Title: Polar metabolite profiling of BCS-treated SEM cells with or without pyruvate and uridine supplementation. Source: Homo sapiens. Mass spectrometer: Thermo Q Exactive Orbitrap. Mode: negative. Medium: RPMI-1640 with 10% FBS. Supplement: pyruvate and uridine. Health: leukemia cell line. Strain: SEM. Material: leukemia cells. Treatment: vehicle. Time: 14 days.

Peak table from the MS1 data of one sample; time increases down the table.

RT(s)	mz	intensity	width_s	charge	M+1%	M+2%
449	166.054	3.3e5	47	-	-	-
449	187.097	3.3e5	25	-	-	-
449	458.902	2.1e5	29	-	-	-
449	367.052	1.2e5	6	-	-	-
449	197.976	1.1e5	6	-	-	-
449	243.051	9.5e4	12	-	-	-
449	137.024	8.8e4	86	-	-	-
449	469.083	7.3e4	18	-	-	-
449	320.043	7.3e4	11	-	-	-
449	100.004	6.9e4	36	-	-	-
450	123.015	7.6e5	38	-	-	-
450	476.085	1.4e5	15	-	-	-
450	169.000	1.3e5	33	-	-	-
450	453.088	1.1e5	15	-	-	-
450	292.067	7.7e4	12	-	-	-
450	407.047	7.4e4	36	-	-	-
450	200.986	7.3e4	41	-	-	-
450	135.045	7.2e4	17	-	-	-
451	347.026	2.4e5	34	1	19	-
451	487.093	8.6e4	20	-	-	-
451	356.999	7.8e4	42	-	-	-
452	135.030	1.4e6	24	-	-	-
452	206.030	1.2e6	32	-	-	-
452	71.014	3.4e5	35	-	-	-
452	169.016	2.9e5	44	-	-	-
452	157.087	2.0e5	114	-	-	-
452	93.034	1.8e5	39	-	-	-
452	149.045	8.9e4	21	-	-	-
452	98.967	6.9e4	21	-	-	-
453	180.067	1.6e6	12	1	11	-
453	130.014	9.5e5	24	-	-	-
453	424.054	2.8e5	32	-	-	-
453	189.091	1.9e5	11	-	-	-
453	169.087	9.3e4	59	-	-	-
453	422.074	8.0e4	7	-	-	-
454	549.986	1.7e5	17	-	-	-
455	406.043	5.3e5	36	-	-	-
455	362.993	4.0e5	3	-	-	-
455	229.986	2.6e5	3	-	-	-
455	425.056	1.9e5	12	-	-	-
455	95.980	1.9e5	39	-	-	-
455	260.992	1.8e5	3	-	-	-
455	398.058	1.3e5	24	-	-	-
455	259.046	1.3e5	42	-	-	-
455	228.012	1.3e5	5	-	-	-
455	423.070	1.1e5	36	-	-	-
455	367.052	1.1e5	3	-	-	-
455	254.015	1.0e5	24	-	-	-
455	146.025	1.0e5	47	-	-	-
455	366.970	9.9e4	34	-	-	-
455	127.076	9.7e4	53	-	-	-
455	276.016	8.5e4	2	-	-	-
455	261.149	8.4e4	48	-	-	-
455	409.063	7.7e4	11	-	-	-
455	274.056	7.3e4	5	-	-	-
455	249.171	6.7e4	26	-	-	-
456	405.048	1.9e5	32	-	-	-
456	112.988	6.4e5	14	-	-	-
456	76.970	2.8e5	48	-	-	-
456	81.046	7.9e4	36	-	-	-
456	93.001	7.8e4	30	-	-	-
458	148.033	3.6e5	48	-	-	-
458	92.022	9.9e4	36	-	-	-
458	144.111	9.2e4	27	-	-	-
458	134.046	7.1e4	9	-	-	-
458	127.040	7.0e4	18	-	-	-
459	784.154	1.3e5	9	-	-	-
461	80.965	7.1e5	50	-	-	-
461	330.047	2.9e5	18	-	-	-
461	96.977	1.4e5	39	-	-	-
461	197.996	1.3e5	12	-	-	-
461	201.113	8.8e4	30	-	-	-
461	584.976	8.3e4	8	-	-	-
461	207.034	7.8e4	32	-	-	-
461	153.991	6.6e4	14	-	-	-
462	229.986	1.3e6	3	-	-	-
462	275.013	7.2e5	3	-	-	-
462	362.993	7.0e5	3	1	16	-
462	332.062	6.1e5	3	-	-	-
462	274.000	5.6e5	4	-	-	-
462	350.975	5.4e5	3	-	-	-
462	260.993	4.9e5	3	-	-	-
462	586.992	4.2e5	3	1	27	12
462	273.976	3.4e5	4	-	-	-
462	276.987	3.1e5	3	-	-	-
462	228.012	2.6e5	3	-	-	-
462	302.052	2.1e5	3	-	-	-
462	426.937	2.1e5	6	-	-	-
462	303.974	1.9e5	4	-	-	-
462	321.985	1.7e5	4	-	-	-
462	625.951	1.7e5	5	-	-	-
462	416.947	1.7e5	3	-	-	-
462	321.001	1.6e5	3	-	-	-
462	277.995	1.2e5	3	-	-	-
462	161.036	1.1e5	21	-	-	-
462	135.971	1.0e5	41	-	-	-
462	339.200	1.0e5	43	-	-	-
462	245.015	9.8e4	4	-	-	-
462	161.045	9.2e4	41	-	-	-
462	297.153	8.2e4	28	-	-	-
